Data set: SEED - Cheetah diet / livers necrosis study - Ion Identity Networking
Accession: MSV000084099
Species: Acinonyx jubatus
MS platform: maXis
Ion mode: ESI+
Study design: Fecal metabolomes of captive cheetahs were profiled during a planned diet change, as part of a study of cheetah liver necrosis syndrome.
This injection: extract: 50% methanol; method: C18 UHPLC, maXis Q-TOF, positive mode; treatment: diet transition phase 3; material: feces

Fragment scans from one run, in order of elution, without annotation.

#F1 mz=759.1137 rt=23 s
mz 121.065 abund 348 | mz 122.068 abund 40 | mz 138.092 abund 174 | mz 139.094 abund 17 | mz 176.066 abund 13 | mz 540.009 abund 29 | mz 622.028 abund 999 | mz 623.031 abund 139 | mz 624.032 abund 22 | mz 631.212 abund 11

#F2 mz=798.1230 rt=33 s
mz 132.080 abund 29 | mz 159.092 abund 27 | mz 160.075 abund 999 | mz 161.078 abund 165 | mz 177.102 abund 750 | mz 178.104 abund 105 | mz 210.048 abund 36 | mz 622.032 abund 52 | mz 644.003 abund 27

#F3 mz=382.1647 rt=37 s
mz 84.960 abund 76 | mz 138.022 abund 39 | mz 156.034 abund 110 | mz 174.043 abund 63 | mz 184.027 abund 954 | mz 185.031 abund 64 | mz 192.053 abund 29 | mz 202.038 abund 999 | mz 203.041 abund 68 | mz 220.049 abund 400 | mz 221.051 abund 27 | mz 255.101 abund 30 | mz 283.095 abund 204 | mz 301.108 abund 50

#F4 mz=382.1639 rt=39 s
mz 84.960 abund 86 | mz 138.022 abund 71 | mz 156.031 abund 166 | mz 174.045 abund 61 | mz 184.027 abund 999 | mz 185.030 abund 60 | mz 186.031 abund 40 | mz 192.057 abund 61 | mz 202.038 abund 898 | mz 203.039 abund 107 | mz 220.048 abund 379 | mz 283.094 abund 129 | mz 284.100 abund 41 | mz 301.106 abund 52

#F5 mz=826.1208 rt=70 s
mz 146.059 abund 18 | mz 188.070 abund 242 | mz 189.073 abund 26 | mz 205.097 abund 181 | mz 206.093 abund 20 | mz 207.101 abund 21 | mz 249.064 abund 23 | mz 250.062 abund 17 | mz 622.029 abund 999 | mz 623.030 abund 143

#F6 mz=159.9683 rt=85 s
mz 91.052 abund 39 | mz 100.929 abund 25 | mz 103.051 abund 29 | mz 115.056 abund 135 | mz 116.057 abund 38 | mz 117.068 abund 154 | mz 118.070 abund 27 | mz 127.054 abund 25 | mz 142.064 abund 31 | mz 143.072 abund 505 | mz 144.081 abund 999 | mz 145.064 abund 28 | mz 145.086 abund 33 | mz 155.061 abund 82

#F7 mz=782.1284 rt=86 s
mz 144.080 abund 999 | mz 145.084 abund 123 | mz 161.107 abund 184 | mz 162.108 abund 16 | mz 622.028 abund 174 | mz 623.029 abund 24

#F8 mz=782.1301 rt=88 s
mz 144.080 abund 999 | mz 145.083 abund 93 | mz 161.107 abund 168 | mz 162.111 abund 30 | mz 622.028 abund 201 | mz 623.032 abund 29

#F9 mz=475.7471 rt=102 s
mz 116.069 abund 120 | mz 120.045 abund 48 | mz 167.082 abund 66 | mz 187.144 abund 69 | mz 195.076 abund 525 | mz 196.080 abund 116 | mz 223.071 abund 999 | mz 224.074 abund 197 | mz 294.147 abund 115 | mz 322.137 abund 107 | mz 345.127 abund 69 | mz 382.708 abund 58

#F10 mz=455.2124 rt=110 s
mz 116.070 abund 125 | mz 122.062 abund 41 | mz 195.077 abund 897 | mz 196.076 abund 42 | mz 223.070 abund 999 | mz 224.076 abund 112 | mz 232.148 abund 43 | mz 276.132 abund 66 | mz 294.142 abund 62 | mz 322.136 abund 83

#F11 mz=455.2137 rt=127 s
mz 116.069 abund 150 | mz 140.069 abund 49 | mz 141.070 abund 45 | mz 187.106 abund 55 | mz 195.075 abund 783 | mz 196.076 abund 87 | mz 223.071 abund 999 | mz 224.073 abund 91 | mz 232.142 abund 72 | mz 294.141 abund 56 | mz 360.136 abund 70 | mz 389.142 abund 44 | mz 401.668 abund 56

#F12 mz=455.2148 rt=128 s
mz 116.070 abund 88 | mz 140.066 abund 62 | mz 167.084 abund 68 | mz 179.082 abund 42 | mz 195.076 abund 593 | mz 196.079 abund 62 | mz 223.070 abund 999 | mz 224.077 abund 79 | mz 252.101 abund 48 | mz 294.147 abund 65 | mz 322.138 abund 56 | mz 332.127 abund 84 | mz 360.135 abund 160 | mz 408.155 abund 51

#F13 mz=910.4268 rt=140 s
mz 339.170 abund 97 | mz 396.188 abund 48 | mz 463.232 abund 62 | mz 481.241 abund 70 | mz 527.250 abund 446 | mz 528.246 abund 125 | mz 564.282 abund 45 | mz 584.270 abund 84 | mz 594.296 abund 41 | mz 704.334 abund 105 | mz 722.347 abund 285 | mz 723.348 abund 105 | mz 752.349 abund 63 | mz 910.430 abund 999

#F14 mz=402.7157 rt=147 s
mz 70.066 abund 46 | mz 120.080 abund 999 | mz 121.083 abund 101 | mz 129.100 abund 65 | mz 130.085 abund 48 | mz 147.112 abund 93 | mz 159.076 abund 79 | mz 187.072 abund 103 | mz 187.108 abund 79 | mz 215.101 abund 113 | mz 219.149 abund 94 | mz 226.154 abund 54 | mz 244.164 abund 317 | mz 355.198 abund 95

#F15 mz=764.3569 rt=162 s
mz 86.060 abund 128 | mz 140.067 abund 168 | mz 171.076 abund 248 | mz 189.087 abund 89 | mz 260.123 abund 999 | mz 261.128 abund 237 | mz 270.147 abund 156 | mz 300.123 abund 98 | mz 440.255 abund 94 | mz 506.229 abund 86 | mz 568.280 abund 86 | mz 578.292 abund 104 | mz 683.326 abund 222 | mz 693.342 abund 94

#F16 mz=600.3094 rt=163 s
mz 86.097 abund 303 | mz 143.117 abund 372 | mz 157.133 abund 999 | mz 171.076 abund 83 | mz 171.113 abund 95 | mz 175.119 abund 174 | mz 185.128 abund 381 | mz 186.086 abund 85 | mz 242.149 abund 475 | mz 243.151 abund 109 | mz 285.156 abund 102 | mz 286.153 abund 82 | mz 327.239 abund 122 | mz 531.262 abund 203

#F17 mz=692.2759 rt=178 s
mz 137.058 abund 171 | mz 169.096 abund 90 | mz 173.092 abund 118 | mz 179.071 abund 999 | mz 180.074 abund 96 | mz 189.087 abund 370 | mz 224.103 abund 70 | mz 226.117 abund 95 | mz 244.129 abund 95 | mz 311.113 abund 305 | mz 396.189 abund 95 | mz 542.248 abund 73 | mz 560.235 abund 95 | mz 692.281 abund 177

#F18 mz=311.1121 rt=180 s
mz 84.081 abund 40 | mz 120.081 abund 19 | mz 130.086 abund 35 | mz 137.059 abund 999 | mz 138.063 abund 140 | mz 149.057 abund 21 | mz 164.045 abund 41 | mz 168.138 abund 20 | mz 177.055 abund 35 | mz 179.070 abund 362 | mz 180.071 abund 32 | mz 187.043 abund 29 | mz 205.051 abund 24 | mz 253.104 abund 19

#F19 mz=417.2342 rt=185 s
mz 84.047 abund 34 | mz 86.096 abund 136 | mz 87.056 abund 41 | mz 116.072 abund 44 | mz 120.079 abund 152 | mz 136.075 abund 676 | mz 137.079 abund 68 | mz 160.073 abund 126 | mz 161.080 abund 43 | mz 167.080 abund 36 | mz 173.127 abund 40 | mz 178.085 abund 290 | mz 223.108 abund 999 | mz 224.110 abund 95

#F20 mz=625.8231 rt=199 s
mz 158.090 abund 23 | mz 186.085 abund 37 | mz 415.973 abund 21 | mz 455.211 abund 22 | mz 475.994 abund 30 | mz 477.991 abund 41 | mz 478.989 abund 32 | mz 540.008 abund 98 | mz 541.009 abund 100 | mz 558.017 abund 38 | mz 559.020 abund 39 | mz 622.029 abund 492 | mz 623.030 abund 999 | mz 624.034 abund 207

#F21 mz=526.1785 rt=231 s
mz 86.096 abund 47 | mz 369.174 abund 81 | mz 387.181 abund 109 | mz 388.193 abund 46 | mz 405.197 abund 96 | mz 406.201 abund 47 | mz 423.204 abund 60 | mz 485.152 abund 434 | mz 486.156 abund 113 | mz 503.106 abund 49 | mz 503.161 abund 999 | mz 504.166 abund 139 | mz 505.163 abund 55 | mz 521.172 abund 59

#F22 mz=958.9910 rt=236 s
mz 86.098 abund 59 | mz 216.099 abund 64 | mz 228.133 abund 89 | mz 229.118 abund 67 | mz 246.145 abund 138 | mz 262.120 abund 82 | mz 295.142 abund 157 | mz 313.150 abund 147 | mz 331.167 abund 59 | mz 375.201 abund 94 | mz 412.216 abund 82 | mz 430.229 abund 999 | mz 431.232 abund 198 | mz 543.310 abund 62

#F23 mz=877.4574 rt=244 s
mz 252.132 abund 180 | mz 279.132 abund 999 | mz 280.138 abund 162 | mz 302.146 abund 244 | mz 323.210 abund 115 | mz 351.203 abund 498 | mz 352.205 abund 103 | mz 443.253 abund 126 | mz 574.287 abund 97 | mz 629.332 abund 695 | mz 630.331 abund 315 | mz 631.336 abund 86 | mz 799.334 abund 121 | mz 875.420 abund 88

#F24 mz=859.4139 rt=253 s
mz 198.124 abund 69 | mz 229.094 abund 85 | mz 234.106 abund 132 | mz 302.152 abund 142 | mz 332.162 abund 67 | mz 355.163 abund 85 | mz 443.249 abund 72 | mz 539.252 abund 145 | mz 556.335 abund 134 | mz 588.261 abund 160 | mz 667.319 abund 62 | mz 685.315 abund 999 | mz 686.320 abund 370 | mz 687.315 abund 118

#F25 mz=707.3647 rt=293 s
mz 362.166 abund 25 | mz 463.235 abund 15 | mz 644.008 abund 14 | mz 707.363 abund 999

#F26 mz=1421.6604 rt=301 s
mz 109.028 abund 305 | mz 139.039 abund 53 | mz 169.050 abund 999 | mz 170.052 abund 69 | mz 211.059 abund 92 | mz 271.079 abund 172 | mz 331.102 abund 700 | mz 332.108 abund 85 | mz 421.347 abund 174 | mz 422.351 abund 42 | mz 439.357 abund 180 | mz 440.362 abund 86 | mz 457.370 abund 139 | mz 458.371 abund 74

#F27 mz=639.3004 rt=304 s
mz 301.155 abund 999 | mz 302.158 abund 264 | mz 303.162 abund 54 | mz 413.172 abund 54 | mz 429.162 abund 62 | mz 431.182 abund 210 | mz 502.253 abund 59 | mz 516.233 abund 58 | mz 581.300 abund 75 | mz 602.023 abund 128

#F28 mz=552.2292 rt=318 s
mz 357.276 abund 88 | mz 395.227 abund 677 | mz 396.229 abund 177 | mz 413.237 abund 999 | mz 414.240 abund 269 | mz 431.247 abund 337 | mz 432.252 abund 128 | mz 493.192 abund 852 | mz 494.195 abund 145 | mz 511.205 abund 910 | mz 512.206 abund 273 | mz 529.213 abund 825 | mz 530.216 abund 233 | mz 547.227 abund 200

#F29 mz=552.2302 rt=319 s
mz 357.278 abund 125 | mz 395.226 abund 621 | mz 396.228 abund 173 | mz 413.237 abund 862 | mz 414.240 abund 281 | mz 431.247 abund 331 | mz 449.256 abund 91 | mz 493.192 abund 796 | mz 494.197 abund 215 | mz 511.203 abund 999 | mz 512.207 abund 286 | mz 529.214 abund 814 | mz 530.219 abund 238 | mz 547.226 abund 200

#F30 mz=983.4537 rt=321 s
mz 142.938 abund 92 | mz 357.275 abund 161 | mz 397.272 abund 999 | mz 398.279 abund 182 | mz 511.199 abund 262 | mz 517.223 abund 186 | mz 529.220 abund 244 | mz 530.208 abund 110 | mz 547.221 abund 145 | mz 787.521 abund 75 | mz 788.513 abund 84 | mz 885.490 abund 583 | mz 886.486 abund 321 | mz 887.536 abund 83

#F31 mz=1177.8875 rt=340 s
mz 195.138 abund 11 | mz 215.180 abund 11 | mz 243.210 abund 16 | mz 321.256 abund 11 | mz 339.268 abund 54 | mz 340.272 abund 14 | mz 357.278 abund 999 | mz 358.282 abund 254 | mz 359.285 abund 33 | mz 375.289 abund 245 | mz 376.292 abund 65 | mz 749.572 abund 16

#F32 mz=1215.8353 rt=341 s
mz 431.246 abund 12 | mz 805.530 abund 51 | mz 806.533 abund 25 | mz 823.541 abund 999 | mz 824.544 abund 520 | mz 825.546 abund 148 | mz 826.550 abund 26 | mz 827.538 abund 16 | mz 841.550 abund 38 | mz 842.551 abund 18 | mz 1215.834 abund 28

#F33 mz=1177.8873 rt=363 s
mz 339.268 abund 63 | mz 340.272 abund 16 | mz 357.279 abund 999 | mz 358.282 abund 278 | mz 359.285 abund 36 | mz 375.289 abund 198 | mz 376.293 abund 54 | mz 393.300 abund 24 | mz 767.582 abund 33 | mz 768.586 abund 18 | mz 785.593 abund 171 | mz 786.597 abund 94 | mz 787.600 abund 26

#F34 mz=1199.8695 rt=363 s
mz 357.279 abund 22 | mz 415.282 abund 999 | mz 416.285 abund 260 | mz 417.289 abund 45 | mz 433.293 abund 137 | mz 434.296 abund 35 | mz 608.419 abund 18 | mz 608.922 abund 13 | mz 807.575 abund 200 | mz 808.579 abund 108 | mz 809.581 abund 30

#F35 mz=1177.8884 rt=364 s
mz 339.268 abund 65 | mz 340.272 abund 17 | mz 357.279 abund 999 | mz 358.282 abund 279 | mz 359.285 abund 35 | mz 375.289 abund 189 | mz 376.293 abund 51 | mz 393.300 abund 23 | mz 767.583 abund 30 | mz 768.587 abund 15 | mz 785.594 abund 146 | mz 786.597 abund 81 | mz 787.601 abund 21

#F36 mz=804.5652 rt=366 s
mz 355.264 abund 43 | mz 356.267 abund 28 | mz 357.279 abund 158 | mz 358.282 abund 38 | mz 373.273 abund 30 | mz 408.307 abund 20 | mz 409.315 abund 21 | mz 410.260 abund 20 | mz 413.266 abund 999 | mz 414.269 abund 272 | mz 415.282 abund 571 | mz 416.285 abund 93 | mz 433.293 abund 89 | mz 434.296 abund 24

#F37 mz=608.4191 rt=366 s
mz 355.259 abund 84 | mz 357.280 abund 999 | mz 358.283 abund 240 | mz 401.248 abund 102 | mz 402.263 abund 140 | mz 410.259 abund 210 | mz 429.236 abund 281 | mz 431.246 abund 199 | mz 447.240 abund 471 | mz 448.242 abund 182 | mz 449.256 abund 176 | mz 450.256 abund 82 | mz 465.249 abund 170 | mz 467.267 abund 144

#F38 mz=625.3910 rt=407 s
mz 331.954 abund 22 | mz 351.961 abund 18 | mz 393.970 abund 39 | mz 413.976 abund 20 | mz 415.974 abund 15 | mz 455.986 abund 25 | mz 475.994 abund 19 | mz 477.989 abund 59 | mz 540.005 abund 124 | mz 541.008 abund 31 | mz 558.017 abund 38 | mz 622.029 abund 999 | mz 623.031 abund 273 | mz 625.394 abund 28

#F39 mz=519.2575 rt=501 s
mz 251.048 abund 62 | mz 307.108 abund 136 | mz 363.167 abund 138 | mz 364.186 abund 39 | mz 419.234 abund 40 | mz 420.238 abund 38 | mz 519.261 abund 999

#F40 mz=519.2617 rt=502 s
mz 251.048 abund 69 | mz 307.106 abund 60 | mz 363.174 abund 134 | mz 364.175 abund 49 | mz 517.375 abund 92 | mz 519.261 abund 999

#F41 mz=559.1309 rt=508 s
mz 223.062 abund 111 | mz 225.059 abund 77 | mz 227.039 abund 35 | mz 281.048 abund 41 | mz 285.011 abund 37 | mz 299.060 abund 52 | mz 300.062 abund 69 | mz 301.056 abund 99 | mz 355.067 abund 37 | mz 356.066 abund 34 | mz 357.066 abund 148 | mz 358.068 abund 64 | mz 373.097 abund 39 | mz 559.129 abund 999

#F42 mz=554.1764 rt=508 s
mz 73.048 abund 183 | mz 223.061 abund 910 | mz 224.063 abund 259 | mz 225.043 abund 441 | mz 266.998 abund 223 | mz 281.049 abund 318 | mz 285.010 abund 456 | mz 299.060 abund 519 | mz 300.060 abund 201 | mz 355.071 abund 999 | mz 356.067 abund 309 | mz 550.629 abund 199 | mz 551.634 abund 559 | mz 552.635 abund 204

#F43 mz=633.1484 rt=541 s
mz 223.066 abund 55 | mz 224.067 abund 30 | mz 225.062 abund 38 | mz 285.013 abund 39 | mz 299.062 abund 38 | mz 300.063 abund 34 | mz 355.070 abund 81 | mz 356.072 abund 61 | mz 357.070 abund 105 | mz 358.066 abund 45 | mz 360.028 abund 27 | mz 361.023 abund 33 | mz 372.102 abund 27 | mz 633.149 abund 999

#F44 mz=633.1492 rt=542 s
mz 207.031 abund 29 | mz 223.063 abund 78 | mz 225.059 abund 45 | mz 281.049 abund 32 | mz 283.263 abund 34 | mz 285.009 abund 36 | mz 287.008 abund 34 | mz 299.062 abund 47 | mz 301.060 abund 54 | mz 311.290 abund 32 | mz 355.069 abund 103 | mz 356.070 abund 68 | mz 357.068 abund 128 | mz 633.150 abund 999

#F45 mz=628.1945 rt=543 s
mz 223.063 abund 493 | mz 224.063 abund 142 | mz 225.043 abund 207 | mz 266.999 abund 159 | mz 267.999 abund 92 | mz 281.052 abund 167 | mz 285.009 abund 330 | mz 299.061 abund 469 | mz 341.015 abund 101 | mz 355.070 abund 999 | mz 356.071 abund 475 | mz 357.069 abund 167 | mz 359.029 abund 166 | mz 371.099 abund 158

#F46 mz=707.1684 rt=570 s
mz 223.063 abund 53 | mz 225.044 abund 26 | mz 285.009 abund 26 | mz 299.062 abund 39 | mz 301.062 abund 34 | mz 343.019 abund 23 | mz 355.071 abund 65 | mz 356.068 abund 50 | mz 357.068 abund 89 | mz 358.066 abund 25 | mz 359.029 abund 30 | mz 371.100 abund 31 | mz 373.097 abund 26 | mz 707.169 abund 999

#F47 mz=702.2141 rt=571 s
mz 223.062 abund 371 | mz 225.046 abund 133 | mz 281.051 abund 145 | mz 285.008 abund 219 | mz 299.061 abund 371 | mz 341.017 abund 181 | mz 355.069 abund 999 | mz 356.070 abund 334 | mz 357.068 abund 224 | mz 359.027 abund 338 | mz 360.028 abund 127 | mz 371.100 abund 312 | mz 429.088 abund 207 | mz 430.089 abund 126

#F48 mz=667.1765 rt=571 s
mz 149.045 abund 299 | mz 167.056 abund 212 | mz 221.084 abund 232 | mz 225.042 abund 280 | mz 239.094 abund 245 | mz 285.009 abund 190 | mz 311.296 abund 541 | mz 341.018 abund 623 | mz 342.020 abund 233 | mz 355.071 abund 372 | mz 356.072 abund 170 | mz 359.026 abund 999 | mz 360.028 abund 291 | mz 429.091 abund 287

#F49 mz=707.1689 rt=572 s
mz 223.063 abund 58 | mz 225.044 abund 27 | mz 287.005 abund 28 | mz 299.063 abund 35 | mz 300.063 abund 39 | mz 301.060 abund 35 | mz 355.070 abund 88 | mz 356.068 abund 51 | mz 357.067 abund 96 | mz 358.069 abund 28 | mz 360.027 abund 24 | mz 361.029 abund 38 | mz 373.097 abund 32 | mz 707.168 abund 999

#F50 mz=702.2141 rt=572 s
mz 223.063 abund 436 | mz 225.044 abund 122 | mz 281.052 abund 156 | mz 285.009 abund 296 | mz 299.062 abund 461 | mz 300.059 abund 111 | mz 341.017 abund 251 | mz 355.069 abund 999 | mz 356.071 abund 464 | mz 357.067 abund 181 | mz 359.028 abund 441 | mz 371.101 abund 311 | mz 429.087 abund 256 | mz 430.089 abund 139

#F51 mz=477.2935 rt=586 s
mz 147.119 abund 108 | mz 251.048 abund 89 | mz 253.041 abund 999 | mz 254.047 abund 152 | mz 271.049 abund 86 | mz 307.110 abund 53 | mz 309.104 abund 634 | mz 310.107 abund 127 | mz 327.114 abund 43 | mz 365.167 abund 383 | mz 366.170 abund 86 | mz 421.230 abund 46 | mz 461.264 abund 67 | mz 474.349 abund 35

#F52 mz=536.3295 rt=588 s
mz 82.944 abund 49 | mz 253.042 abund 248 | mz 256.264 abund 77 | mz 281.295 abund 179 | mz 282.279 abund 999 | mz 283.283 abund 178 | mz 299.305 abund 193 | mz 309.103 abund 228 | mz 327.113 abund 48 | mz 363.790 abund 46 | mz 365.166 abund 383 | mz 366.176 abund 88 | mz 421.230 abund 122 | mz 499.273 abund 144

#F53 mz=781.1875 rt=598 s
mz 223.063 abund 59 | mz 281.051 abund 46 | mz 285.009 abund 55 | mz 299.061 abund 71 | mz 301.061 abund 48 | mz 355.069 abund 175 | mz 356.070 abund 140 | mz 357.068 abund 144 | mz 358.067 abund 45 | mz 359.028 abund 45 | mz 361.029 abund 53 | mz 372.098 abund 45 | mz 373.098 abund 50 | mz 781.188 abund 999

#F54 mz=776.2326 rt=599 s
mz 223.063 abund 289 | mz 281.050 abund 175 | mz 285.010 abund 172 | mz 299.061 abund 363 | mz 300.062 abund 109 | mz 341.017 abund 135 | mz 355.070 abund 999 | mz 356.069 abund 352 | mz 357.067 abund 176 | mz 359.027 abund 315 | mz 371.100 abund 293 | mz 372.102 abund 111 | mz 429.088 abund 209 | mz 430.090 abund 92

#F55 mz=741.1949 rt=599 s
mz 147.066 abund 171 | mz 149.045 abund 456 | mz 167.055 abund 265 | mz 221.084 abund 223 | mz 225.043 abund 254 | mz 239.095 abund 295 | mz 281.050 abund 564 | mz 299.061 abund 999 | mz 300.062 abund 334 | mz 341.018 abund 205 | mz 344.974 abund 171 | mz 355.069 abund 226 | mz 359.026 abund 451 | mz 415.037 abund 268

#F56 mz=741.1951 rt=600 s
mz 149.044 abund 473 | mz 167.055 abund 246 | mz 221.082 abund 236 | mz 225.042 abund 241 | mz 239.094 abund 346 | mz 281.051 abund 568 | mz 299.062 abund 999 | mz 300.061 abund 220 | mz 341.016 abund 254 | mz 344.977 abund 210 | mz 355.070 abund 222 | mz 359.028 abund 463 | mz 415.036 abund 271 | mz 429.095 abund 189

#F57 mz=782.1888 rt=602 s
mz 284.814 abund 83 | mz 355.070 abund 222 | mz 356.069 abund 124 | mz 357.068 abund 152 | mz 358.071 abund 102 | mz 360.044 abund 89 | mz 372.104 abund 111 | mz 449.352 abund 76 | mz 587.547 abund 128 | mz 782.190 abund 999

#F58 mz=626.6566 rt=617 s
mz 190.902 abund 39 | mz 331.951 abund 47 | mz 455.990 abund 43 | mz 478.997 abund 44 | mz 540.016 abund 39 | mz 541.011 abund 161 | mz 542.009 abund 90 | mz 558.014 abund 48 | mz 559.023 abund 84 | mz 622.029 abund 51 | mz 623.032 abund 999 | mz 623.960 abund 51 | mz 624.035 abund 778 | mz 625.034 abund 62

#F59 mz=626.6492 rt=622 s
mz 190.902 abund 42 | mz 394.956 abund 33 | mz 476.993 abund 53 | mz 477.995 abund 37 | mz 478.992 abund 73 | mz 540.005 abund 77 | mz 541.008 abund 172 | mz 542.008 abund 59 | mz 559.018 abund 51 | mz 585.529 abund 35 | mz 622.027 abund 67 | mz 623.032 abund 999 | mz 624.034 abund 775 | mz 625.038 abund 90

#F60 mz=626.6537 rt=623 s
mz 190.897 abund 65 | mz 289.939 abund 38 | mz 331.951 abund 42 | mz 355.073 abund 38 | mz 413.975 abund 45 | mz 477.991 abund 38 | mz 540.001 abund 33 | mz 541.007 abund 118 | mz 542.008 abund 85 | mz 559.018 abund 65 | mz 622.017 abund 47 | mz 623.031 abund 999 | mz 624.033 abund 746 | mz 625.031 abund 78

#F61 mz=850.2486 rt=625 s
mz 223.063 abund 206 | mz 281.051 abund 173 | mz 285.009 abund 110 | mz 299.061 abund 309 | mz 355.070 abund 999 | mz 356.070 abund 328 | mz 357.066 abund 184 | mz 359.029 abund 289 | mz 371.101 abund 415 | mz 372.101 abund 156 | mz 373.092 abund 116 | mz 429.089 abund 276 | mz 430.090 abund 136 | mz 445.119 abund 128

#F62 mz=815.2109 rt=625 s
mz 149.044 abund 181 | mz 221.083 abund 153 | mz 225.041 abund 110 | mz 239.095 abund 275 | mz 240.091 abund 95 | mz 281.049 abund 227 | mz 285.010 abund 124 | mz 299.061 abund 366 | mz 300.062 abund 123 | mz 355.070 abund 999 | mz 356.069 abund 244 | mz 357.068 abund 195 | mz 359.029 abund 214 | mz 415.034 abund 130

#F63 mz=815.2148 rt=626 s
mz 149.043 abund 219 | mz 167.056 abund 150 | mz 221.083 abund 253 | mz 239.094 abund 417 | mz 266.999 abund 122 | mz 281.052 abund 194 | mz 285.009 abund 130 | mz 299.061 abund 480 | mz 341.019 abund 138 | mz 355.070 abund 999 | mz 356.070 abund 343 | mz 357.069 abund 241 | mz 359.028 abund 270 | mz 415.036 abund 161

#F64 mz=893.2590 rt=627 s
mz 149.046 abund 109 | mz 223.063 abund 171 | mz 239.093 abund 117 | mz 281.052 abund 118 | mz 299.061 abund 350 | mz 341.017 abund 113 | mz 355.068 abund 999 | mz 356.070 abund 327 | mz 357.069 abund 226 | mz 359.027 abund 384 | mz 371.103 abund 268 | mz 372.097 abund 91 | mz 415.036 abund 104 | mz 429.089 abund 232

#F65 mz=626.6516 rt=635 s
mz 190.903 abund 56 | mz 456.991 abund 36 | mz 478.990 abund 64 | mz 513.255 abund 52 | mz 540.005 abund 43 | mz 541.001 abund 136 | mz 542.012 abund 59 | mz 559.020 abund 44 | mz 560.018 abund 34 | mz 569.315 abund 36 | mz 622.032 abund 67 | mz 623.031 abund 999 | mz 624.033 abund 878 | mz 625.035 abund 113

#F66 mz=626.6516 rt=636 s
mz 190.898 abund 56 | mz 269.936 abund 42 | mz 290.927 abund 43 | mz 334.953 abund 36 | mz 414.980 abund 40 | mz 477.003 abund 39 | mz 478.984 abund 87 | mz 513.251 abund 71 | mz 541.010 abund 200 | mz 542.023 abund 55 | mz 622.034 abund 49 | mz 623.032 abund 999 | mz 624.031 abund 791 | mz 625.032 abund 88

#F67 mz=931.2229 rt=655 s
mz 225.058 abund 118 | mz 299.061 abund 161 | mz 355.071 abund 309 | mz 356.072 abund 170 | mz 357.068 abund 335 | mz 358.069 abund 142 | mz 359.028 abund 109 | mz 361.026 abund 230 | mz 371.101 abund 116 | mz 372.103 abund 113 | mz 373.101 abund 113 | mz 431.086 abund 170 | mz 929.228 abund 999 | mz 931.226 abund 845

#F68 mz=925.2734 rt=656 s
mz 223.061 abund 169 | mz 285.011 abund 120 | mz 297.082 abund 149 | mz 299.062 abund 230 | mz 341.019 abund 145 | mz 355.070 abund 999 | mz 356.070 abund 386 | mz 357.064 abund 169 | mz 359.029 abund 256 | mz 371.100 abund 393 | mz 372.105 abund 127 | mz 429.088 abund 352 | mz 430.086 abund 115 | mz 445.119 abund 142

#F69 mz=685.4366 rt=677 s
mz 685.277 abund 6 | mz 685.436 abund 999

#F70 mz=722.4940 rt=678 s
mz 439.209 abund 17 | mz 495.268 abund 73 | mz 496.271 abund 24 | mz 551.329 abund 120 | mz 552.334 abund 42 | mz 607.390 abund 71 | mz 608.391 abund 38 | mz 609.404 abund 15 | mz 663.455 abund 77 | mz 664.455 abund 27 | mz 685.438 abund 999 | mz 686.439 abund 300 | mz 687.443 abund 30

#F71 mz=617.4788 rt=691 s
mz 265.941 abund 25 | mz 287.946 abund 27 | mz 331.952 abund 29 | mz 413.979 abund 73 | mz 476.000 abund 43 | mz 477.989 abund 53 | mz 540.006 abund 191 | mz 558.008 abund 86 | mz 559.517 abund 999 | mz 560.520 abund 393 | mz 561.524 abund 61 | mz 615.448 abund 24 | mz 615.586 abund 88 | mz 617.487 abund 23

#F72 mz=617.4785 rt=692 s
mz 289.944 abund 35 | mz 351.965 abund 31 | mz 354.944 abund 34 | mz 393.976 abund 35 | mz 413.980 abund 26 | mz 455.985 abund 72 | mz 475.992 abund 46 | mz 477.990 abund 116 | mz 540.008 abund 247 | mz 558.016 abund 72 | mz 559.518 abund 999 | mz 560.519 abund 439 | mz 561.523 abund 56 | mz 615.579 abund 97

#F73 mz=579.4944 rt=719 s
mz 576.407 abund 41 | mz 577.399 abund 59 | mz 579.497 abund 999

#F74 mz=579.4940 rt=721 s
mz 158.964 abund 79 | mz 226.948 abund 57 | mz 283.251 abund 59 | mz 576.413 abund 73 | mz 577.317 abund 48 | mz 577.387 abund 65 | mz 579.494 abund 999
